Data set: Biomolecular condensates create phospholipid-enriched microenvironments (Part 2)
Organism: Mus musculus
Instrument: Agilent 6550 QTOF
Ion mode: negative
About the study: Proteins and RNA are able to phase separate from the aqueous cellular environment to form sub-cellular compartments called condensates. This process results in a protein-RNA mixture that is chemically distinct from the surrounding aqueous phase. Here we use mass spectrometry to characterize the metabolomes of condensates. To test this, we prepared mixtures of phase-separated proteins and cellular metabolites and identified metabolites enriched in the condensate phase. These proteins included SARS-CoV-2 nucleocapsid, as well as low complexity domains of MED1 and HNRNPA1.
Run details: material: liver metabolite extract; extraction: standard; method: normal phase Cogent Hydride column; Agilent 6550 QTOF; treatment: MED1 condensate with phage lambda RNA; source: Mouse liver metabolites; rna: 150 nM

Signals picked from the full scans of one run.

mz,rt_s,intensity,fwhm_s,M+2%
39.004,335,2.5e4,11,-
580.152,336,3.6e4,15,-
194.995,345,3.0e4,17,-
622.132,354,2.7e4,39,-
306.041,370,4.4e4,33,-
289.548,370,3.1e4,11,-
458.120,385,4.5e4,7,-
289.523,390,3.6e4,13,-
445.076,391,3.8e4,6,-
749.080,399,3.6e4,6,-
499.051,400,4.3e4,8,-
874.094,400,4.3e4,7,-
191.020,413,3.2e4,70,-
333.039,418,2.8e4,11,-
195.051,425,3.4e4,11,-
333.039,426,2.8e4,4,-
224.024,438,3.8e4,9,-
68.996,446,2.5e4,9,-
622.131,451,2.9e4,20,-
329.039,454,3.0e4,43,-
172.958,459,3.0e4,7,-
100.934,459,2.8e4,6,-
389.051,460,3.3e4,21,-
324.094,464,3.1e4,8,-
203.104,477,2.7e4,24,-
112.938,484,2.6e4,7,-
565.129,486,3.4e4,4,-
608.078,489,2.5e4,9,-
393.012,494,3.7e4,64,-
684.051,494,2.6e4,6,-
389.015,498,3.0e4,55,-
173.009,498,2.8e4,4,-
650.057,503,2.7e4,8,-
168.991,504,2.5e4,4,-
145.540,506,3.3e4,36,-
118.995,507,2.4e4,7,-
130.052,509,2.5e4,4,-
282.066,510,3.0e4,6,-
229.012,510,2.9e4,4,-
190.036,512,4.5e4,6,-
127.077,512,2.8e4,5,-
148.044,514,3.4e4,5,-
71.014,516,2.6e4,5,-
622.132,516,2.5e4,14,-
187.098,516,2.2e4,5,-
130.993,516,2.2e4,79,-
268.049,517,3.9e4,6,-
314.970,517,3.4e4,4,-
89.024,517,3.1e4,6,-
235.993,517,3.1e4,6,-
308.996,517,2.3e4,4,-
220.989,517,2.1e4,68,-
417.073,519,4.1e4,136,-
560.078,519,2.1e4,7,-
325.034,521,4.5e4,6,-
251.004,521,3.5e4,6,-
188.982,523,3.7e4,137,-
138.985,523,2.9e4,93,-
289.277,524,3.4e4,9,-
607.132,524,2.5e4,28,-
640.140,525,4.5e4,7,-
162.983,526,3.4e4,131,-
170.992,526,2.6e4,68,-
99.009,528,4.1e4,10,-
195.906,528,3.1e4,71,-
244.987,528,2.1e4,16,-
289.961,529,2.9e4,7,-
194.990,529,2.5e4,68,-
146.046,530,4.2e4,14,-
250.002,530,2.7e4,6,-
249.977,531,2.1e4,23,-
547.819,534,4.6e4,8,-
864.576,534,3.0e4,5,-
144.994,535,4.2e4,137,-
535.819,536,4.2e4,8,-
336.899,536,2.2e4,9,-
342.004,536,2.1e4,9,-
276.047,537,3.8e4,13,-
840.575,537,3.1e4,8,-
370.062,537,2.9e4,19,-
168.991,537,2.4e4,81,-
145.540,537,2.1e4,12,-
607.132,537,2.0e4,6,-
382.101,538,3.1e4,4,-
129.019,540,3.3e4,6,-
173.005,540,2.7e4,10,-
118.993,543,2.4e4,58,-
276.995,543,1.7e4,41,-
236.078,544,1.7e4,4,-
192.991,544,1.6e4,39,-
174.089,545,4.2e4,16,-
378.097,545,2.7e4,6,-
323.033,545,2.4e4,10,-
523.820,546,2.9e4,10,-
816.576,547,4.4e4,9,-
401.997,547,1.8e4,15,-
244.058,547,1.8e4,14,-
191.020,547,1.3e4,7,-
180.990,547,1.3e4,38,-
287.984,548,4.2e4,7,-
